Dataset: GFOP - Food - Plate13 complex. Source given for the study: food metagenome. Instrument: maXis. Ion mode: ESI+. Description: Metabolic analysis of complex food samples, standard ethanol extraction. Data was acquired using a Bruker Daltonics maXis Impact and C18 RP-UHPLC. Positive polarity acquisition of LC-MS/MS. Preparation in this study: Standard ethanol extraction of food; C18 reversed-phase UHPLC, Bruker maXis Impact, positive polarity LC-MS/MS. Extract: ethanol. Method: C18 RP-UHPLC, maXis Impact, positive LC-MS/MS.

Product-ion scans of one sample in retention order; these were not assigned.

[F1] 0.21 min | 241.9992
218.9831;100
162.9930;93
190.9885;86
144.9822;33
163.9940;30
172.9778;29
164.9910;28
200.9747;24
220.9805;24
154.9689;20

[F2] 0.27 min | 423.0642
365.1051;100
203.0519;43
185.0421;16
366.1085;11
204.0549;3
367.1103;3
135.0030;3

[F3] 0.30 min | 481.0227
365.1060;100
203.0524;34
185.0413;19
366.1093;16
367.1136;5
142.9517;4
365.0343;3
204.0581;3
335.0936;3
186.0470;3

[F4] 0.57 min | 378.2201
129.1015;100
110.0712;54
84.0810;34
284.1685;18
231.1228;17
156.0768;15
226.1531;11
216.1286;10
130.1055;10
70.0670;9

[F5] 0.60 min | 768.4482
768.4510;100
244.1295;48
646.8876;26
647.3929;24
519.3160;9
632.8893;9
590.3453;6
147.0760;6
231.1248;6
759.9400;6

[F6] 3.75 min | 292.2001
147.0428;100
204.0996;35
119.0464;10
136.0598;9
205.1009;6
120.0782;5
148.0488;5
112.1099;4
211.0581;4

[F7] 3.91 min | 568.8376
230.1136;100
468.2448;33
226.1185;31
339.2014;17
213.0850;14
129.1016;13
231.1159;12
469.2478;9
70.0658;8
133.0606;6

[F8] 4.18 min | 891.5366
566.3336;100
891.5363;90
326.2093;80
453.2494;55
538.3393;31
567.3372;30
327.2135;15
454.2524;13
340.1638;12
229.1566;10

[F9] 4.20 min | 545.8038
271.0613;100
217.1345;51
227.1039;45
326.1732;27
351.2056;23
204.1349;19
245.1302;17
120.0816;14
143.1188;14
199.1089;14

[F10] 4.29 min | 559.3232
185.1652;100
244.0928;46
86.0970;40
213.1599;33
358.1370;28
435.2728;24
228.1343;23
322.1884;23
305.1616;16
548.3573;16

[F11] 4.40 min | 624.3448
622.0290;100
201.1229;21
540.0059;11
229.1178;7
183.1122;6
477.9884;4
86.0967;4
558.0159;4
244.0927;3
322.1877;3

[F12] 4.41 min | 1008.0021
1008.0010;100
415.2344;43
211.1439;19
183.1488;14
325.1866;13
416.2375;10
212.1026;8
535.3216;7
422.2401;6
318.1787;6

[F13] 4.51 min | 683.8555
219.1487;100
247.1435;71
120.0805;63
217.1332;35
227.1020;34
326.1711;32
245.1284;22
560.7871;18
129.1020;18
525.2682;17

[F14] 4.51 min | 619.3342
219.1487;100
120.0804;70
247.1433;59
227.1020;36
217.1331;32
326.1709;30
540.0054;24
351.2025;22
245.1280;19
460.7474;16

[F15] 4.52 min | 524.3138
136.0752;100
249.1591;30
258.1085;12
137.0783;10
86.0963;9
401.2866;9
514.3717;9
271.1764;8
288.2036;7
240.0974;7

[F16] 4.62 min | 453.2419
120.0806;100
217.1331;69
227.1021;61
245.1278;43
166.0857;42
199.1069;35
326.1703;17
143.1173;14
70.0660;14
268.1652;13

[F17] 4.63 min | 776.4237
245.1129;100
583.3244;34
725.4185;23
230.1136;21
296.1975;18
584.3281;13
455.2653;12
707.4101;12
246.1166;12
331.1623;11

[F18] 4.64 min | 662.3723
245.1126;100
397.2440;26
496.3131;23
298.1758;21
583.3237;20
455.2651;13
342.1807;12
246.1164;12
584.3264;7
296.1953;7

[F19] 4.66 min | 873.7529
415.2329;100
188.0696;69
183.1492;47
205.0968;46
211.1426;45
718.3391;44
605.2567;25
719.3441;23
416.2366;22
212.1019;18

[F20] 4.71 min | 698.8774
120.0806;100
267.1472;64
295.1422;34
217.1332;26
227.1009;23
129.1014;21
326.1688;19
394.2089;18
245.1258;16
694.8790;14

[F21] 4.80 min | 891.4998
292.1296;100
891.4986;74
421.1722;71
136.0747;64
342.2393;44
681.4175;31
181.0968;24
169.1327;24
197.1283;24
211.1453;22

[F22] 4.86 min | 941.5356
941.5356;100
292.1289;65
421.1720;51
136.0752;35
441.3074;22
181.0966;21
730.3771;18
730.9523;18
825.9519;16
826.4548;16

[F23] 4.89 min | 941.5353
941.5348;100
292.1289;95
421.1721;74
136.0750;50
181.0963;32
441.3073;27
730.3773;23
730.9530;22
231.1696;19
825.9527;19

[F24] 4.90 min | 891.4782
725.4180;100
475.2219;81
583.3242;69
227.1022;53
707.4073;41
726.4214;39
326.1705;38
626.3506;36
230.1135;33
296.1967;32

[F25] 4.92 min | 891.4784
725.4202;100
475.2219;91
583.3240;76
227.1026;72
230.1133;46
326.1701;46
296.1960;42
726.4225;41
707.4092;41
331.1611;39

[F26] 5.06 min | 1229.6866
730.9513;100
1151.9496;94
1152.2833;91
1151.6941;88
731.4559;85
441.3070;82
681.9105;81
643.3806;71
682.4108;68
231.1691;62

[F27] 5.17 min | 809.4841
473.2753;100
474.2799;26
376.2224;14
342.1800;9
751.4348;8
245.1283;7
475.2823;6
638.3519;5
217.1313;4
279.1715;4

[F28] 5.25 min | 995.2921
475.2211;100
583.3240;96
227.1024;67
326.1710;47
638.3516;39
584.3271;37
213.1586;36
455.2639;34
342.1812;33
944.5090;28

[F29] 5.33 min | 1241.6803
1151.6936;100
730.9521;98
441.3073;93
734.3734;86
864.4493;85
1131.5751;84
864.9506;83
1241.6838;78
1131.0779;73
731.4526;72

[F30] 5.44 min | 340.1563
135.0442;100
121.0654;34
131.0463;18
161.0586;13
136.0477;7
103.0564;7
203.0728;5
175.0753;5

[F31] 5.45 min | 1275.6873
475.2210;100
583.3214;78
326.1712;41
1057.5347;39
227.1027;37
638.3490;32
476.2257;29
584.3250;23
1032.6097;23
1058.5424;22

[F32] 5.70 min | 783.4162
783.4130;100
294.1048;9
136.0774;4

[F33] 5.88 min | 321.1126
201.0532;100
135.0429;82
274.1431;58
149.0587;33
161.0594;23
173.0598;21
143.0494;13
275.1442;13
202.0575;13
115.0533;11

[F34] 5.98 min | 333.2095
288.1589;100
135.0441;46
289.1626;21
201.0544;18
138.0904;13
286.1427;11
149.0585;6
112.0763;5
131.0498;4
86.0985;4

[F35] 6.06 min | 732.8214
447.6864;100
448.1877;67
305.1170;41
314.1212;27
448.6888;19
298.1451;9
348.1105;8
456.6910;6
286.1438;6
323.1326;5

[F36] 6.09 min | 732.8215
447.6855;100
448.1873;60
305.1168;48
314.1223;22
448.6886;19
456.6904;18
348.1121;16
457.1918;10
298.1438;10
286.1433;7

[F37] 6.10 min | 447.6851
348.1114;100
330.0997;56
213.0540;46
305.1172;40
298.1429;30
201.0541;27
314.1195;26
349.1163;25
112.0753;23
286.1444;18

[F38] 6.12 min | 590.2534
286.1436;100
308.1255;21
201.0542;19
287.1470;16
309.1292;2
202.0576;2
135.0437;2

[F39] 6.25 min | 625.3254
622.0289;100
623.0320;25
540.0057;12
477.9895;5
558.0145;4
475.9928;3
393.9707;3
455.9855;2
413.9788;2

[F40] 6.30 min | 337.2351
337.2345;100
131.0472;13
161.0587;6
289.0865;6
335.2205;5

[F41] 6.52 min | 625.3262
312.1593;100
227.0698;52
313.1625;19
112.0755;11
622.0286;9
228.0731;8
199.0749;6
169.0643;5
197.0594;3
314.1663;3

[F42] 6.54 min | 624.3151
312.1592;100
622.0289;58
227.0698;57
313.1626;21
112.0755;14
228.0731;8
169.0642;6
199.0748;6
540.0060;6
197.0590;4

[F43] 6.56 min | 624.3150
312.1591;100
227.0697;55
622.0287;48
313.1624;20
112.0754;11
228.0734;8
169.0643;6
199.0747;6
540.0057;5
197.0592;4

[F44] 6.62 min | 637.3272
326.1745;100
312.1589;70
227.0699;39
327.1782;22
112.0755;19
165.1138;18
313.1622;14
161.0591;8
337.2738;7
228.0731;6

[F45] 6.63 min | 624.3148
622.0289;100
312.1594;27
227.0702;18
540.0063;9
112.0754;7
313.1632;5
477.9883;4
558.0169;3
228.0731;3
199.0750;2

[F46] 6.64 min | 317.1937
135.0435;100
112.0755;11
136.0467;9
194.1534;8
213.0905;5
168.1378;5
187.0749;4
86.0970;4
159.0798;3
231.1002;3

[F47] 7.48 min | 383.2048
383.2040;100
227.0842;33
283.1444;31
327.1417;14
284.1507;9
267.1145;8
228.0920;5

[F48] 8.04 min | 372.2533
135.0434;100
372.2530;48
112.0775;13
136.0470;10
86.0948;6
98.0956;6
250.2143;6
131.0482;3
168.1394;3
177.0891;2

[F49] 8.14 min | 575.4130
575.4144;100
337.2019;13

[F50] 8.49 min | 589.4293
589.4300;100
587.5517;4

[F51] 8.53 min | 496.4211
89.0602;100
494.5664;99
133.0846;92
283.1733;83
184.0727;34
177.1136;30
284.1701;23

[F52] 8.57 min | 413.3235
413.3227;100
135.0430;25
339.1948;6
123.0445;5
337.2072;5
149.0578;4
161.0550;3
136.0459;3

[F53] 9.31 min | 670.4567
670.4570;100
622.0214;18
447.2955;7
186.1243;6

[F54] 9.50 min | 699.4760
699.4756;100
117.0905;6

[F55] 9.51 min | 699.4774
699.4771;100
389.2453;5

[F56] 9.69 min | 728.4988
728.4956;100
332.2124;5
186.1262;4

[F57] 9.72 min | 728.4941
728.4985;100
157.1002;4

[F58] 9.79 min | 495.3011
495.2994;100
184.0739;6

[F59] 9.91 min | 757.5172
757.5158;100
184.0737;18
389.2469;5
175.1328;5
447.2903;4
284.8117;3
117.0906;3
505.3358;3
755.4603;3

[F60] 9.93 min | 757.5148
757.5175;100
184.0737;28
175.1291;4
563.3768;4
133.0857;3
621.4200;3
389.2544;3
447.2972;3
755.4494;3

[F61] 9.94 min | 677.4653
677.4665;100
674.4346;8
133.0829;8
577.5167;7
674.0998;7
184.0759;6
89.0604;5
675.1063;4

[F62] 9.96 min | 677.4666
677.4604;100
144.0777;5

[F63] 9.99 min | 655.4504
655.4503;100
133.0866;13
600.7340;4
287.2029;4

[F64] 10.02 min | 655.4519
655.4491;100
133.0872;7
141.1636;5

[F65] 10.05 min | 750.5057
750.5092;100
133.0859;6
177.1119;6
606.5695;6
605.5565;4
284.8131;4
117.0917;4

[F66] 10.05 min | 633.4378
633.4369;100
630.4146;11
630.0834;6
630.7482;6
631.0758;4
203.0482;4

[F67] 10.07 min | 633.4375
633.4390;100
630.4031;5
630.0755;5
133.0861;4

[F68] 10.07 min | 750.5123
750.5109;100
606.5597;8
133.0871;5
746.8384;5
85.1003;4
141.1645;4

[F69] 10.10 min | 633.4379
633.4367;100
144.0754;7
133.0839;7
630.0793;4

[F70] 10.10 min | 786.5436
786.5405;100
184.0706;17
505.3362;5
563.3770;4
389.2532;3
186.1231;3
706.9931;3
679.4725;3
447.2981;3
177.1202;2

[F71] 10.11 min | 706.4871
706.4833;100
221.1643;7
141.1635;5
203.0501;4
621.4208;4
177.1106;4
650.0938;4
168.1082;4
649.7731;3

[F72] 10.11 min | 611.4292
611.4240;100
611.9235;79
610.3987;7
610.0705;6
611.3118;5

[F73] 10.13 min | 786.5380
786.5375;100
184.0737;12
186.1193;4
505.3355;3
133.0840;3
389.2548;3
175.1325;3
284.8270;2
233.1783;2
447.2892;2

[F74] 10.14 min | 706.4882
706.4858;100
177.1083;8
649.4257;3
477.2650;3
703.1316;3
294.2141;3
133.0835;3

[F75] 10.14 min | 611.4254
611.4246;100
609.8896;4
141.1617;4

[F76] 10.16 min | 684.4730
684.4714;100
133.0848;5

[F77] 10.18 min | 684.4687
684.4715;100
177.1123;5
133.0844;5
679.4563;3
89.0639;3

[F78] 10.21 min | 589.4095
589.4111;100
558.0212;10
586.3865;10
587.5622;5
124.0808;5
133.0824;5

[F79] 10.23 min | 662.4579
662.4586;100
141.1652;4
133.0861;4
195.1116;3
659.1113;3
659.4301;3
389.2193;3

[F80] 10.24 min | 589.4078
589.4105;100
558.0200;6
190.9025;5

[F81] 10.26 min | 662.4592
662.4587;100
133.0852;5
85.1029;3
265.1871;3
141.1640;3
117.0900;2
284.8123;2
89.0597;2
228.1705;2

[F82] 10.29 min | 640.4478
640.4436;100
133.0878;6
203.0500;5

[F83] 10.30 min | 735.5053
735.5066;100
732.4832;18
732.8203;10
732.1518;10
733.1432;7
294.2163;4
683.7946;4
141.1612;4
166.0853;3
733.4675;3

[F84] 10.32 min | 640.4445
640.4437;100
133.0854;5
146.0925;3
141.1678;3

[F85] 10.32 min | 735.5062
735.5017;100
732.8142;17
732.4796;15
732.1462;14
733.1379;5
133.0830;5
250.1831;4
294.2059;4
184.0715;4
303.1786;3

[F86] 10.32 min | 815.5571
815.5601;100
184.0726;4
563.3712;4
675.6357;4
679.4324;3
117.0897;3
186.1223;3
621.4202;3
215.1447;3
221.1635;3

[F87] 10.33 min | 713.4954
713.4900;100
177.1139;6
491.2918;5
711.4044;5
575.4904;5
243.1760;5

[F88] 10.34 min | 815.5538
815.5599;100
175.1332;5
735.5067;5
675.6219;4
184.0726;4
736.0103;3
676.6298;3
117.0904;3
177.1126;3
621.4225;3

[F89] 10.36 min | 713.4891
713.4908;100
711.4240;8
133.0838;6
177.1137;6
141.1636;6
131.0719;4
85.1009;4
654.7760;4
89.0606;3
433.2320;3

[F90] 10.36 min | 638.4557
635.4120;100
635.6463;92
166.0909;86
133.0884;85
89.0594;83

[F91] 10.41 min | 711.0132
177.1104;100
654.4299;69
133.0855;66

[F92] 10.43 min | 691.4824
691.4766;100
688.4510;33
688.1299;17
689.1218;12
688.7933;12
190.8994;8
117.0899;4
141.1608;3
166.0903;3
639.7510;3

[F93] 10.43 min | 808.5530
808.5527;100
250.1878;4
338.2386;4
141.1608;3
317.1887;3
117.0892;3

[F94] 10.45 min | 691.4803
691.4779;100
688.7914;24
688.4531;23
688.1182;10
689.1252;10
190.9020;4
141.1678;4
639.7567;3
689.7958;3
689.4620;3

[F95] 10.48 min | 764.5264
764.5264;100
761.4976;7
184.0740;6
177.1120;5
761.8309;5
133.0863;4
338.2373;4
141.1673;4

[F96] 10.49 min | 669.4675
669.4659;100
177.1104;8
667.4045;8
133.0864;6
141.1613;4
303.1802;4
666.7587;3

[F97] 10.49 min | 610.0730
610.0707;100
85.1005;9
141.1635;8

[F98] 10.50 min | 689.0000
158.0892;100
686.4579;99
133.0900;87

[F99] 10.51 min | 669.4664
669.4644;100
133.0847;7
177.1110;7
667.4066;6
622.0264;6
141.1556;4
124.0802;4
272.1961;4
294.2115;3

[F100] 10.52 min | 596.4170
596.4171;100
141.1639;7
133.0855;5
